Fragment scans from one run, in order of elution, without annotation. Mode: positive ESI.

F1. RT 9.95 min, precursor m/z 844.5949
strong (>30%): 844.595
medium (5-30%): 841.926 842.260 841.596
weak (<5%): 842.590 842.930 815.567 816.580 816.070 117.092

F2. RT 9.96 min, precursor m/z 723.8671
strong (>30%): 117.092 175.133 87.046 720.522 438.299
medium (5-30%): 554.388 525.356 679.477 583.395 115.077

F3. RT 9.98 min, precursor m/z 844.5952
strong (>30%): 844.595
weak (<5%): 841.929 841.595 842.264 842.597 842.927

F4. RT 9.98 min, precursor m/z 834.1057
strong (>30%): 117.092 447.299 563.386 505.343 389.257 175.135 737.512 679.471 621.429 795.557

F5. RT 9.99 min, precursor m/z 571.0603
strong (>30%): 571.061
weak (<5%): 365.153 568.512 447.300 174.073 261.113 232.116 569.479 561.596

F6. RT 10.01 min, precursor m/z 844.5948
strong (>30%): 844.595
weak (<5%): 841.928 842.262 841.589 842.593 389.257

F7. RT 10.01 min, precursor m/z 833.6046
strong (>30%): 447.301 117.092 563.385 505.341 175.134 621.428 389.256 679.472 737.513 186.125

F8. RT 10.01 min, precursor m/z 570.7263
strong (>30%): 570.725
weak (<5%): 174.071 249.060 261.113 232.113 389.244 337.108 365.150 251.063 313.205

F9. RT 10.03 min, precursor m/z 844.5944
strong (>30%): 844.595
weak (<5%): 841.931 841.592 842.260 842.592

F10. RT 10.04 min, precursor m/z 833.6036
strong (>30%): 447.300 389.256 117.092 505.341 563.385 175.135 621.428 679.473 737.513 233.177

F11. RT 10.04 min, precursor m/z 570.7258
strong (>30%): 570.725
weak (<5%): 174.072 249.067 447.297 563.396 505.340 389.252 261.134 117.093 423.198

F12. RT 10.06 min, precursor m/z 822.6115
strong (>30%): 117.092 175.134 108.086 115.076 157.124 233.177 137.108 87.044
medium (5-30%): 99.082 166.129

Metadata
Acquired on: maXis
Method: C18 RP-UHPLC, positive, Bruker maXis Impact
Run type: blank
Title: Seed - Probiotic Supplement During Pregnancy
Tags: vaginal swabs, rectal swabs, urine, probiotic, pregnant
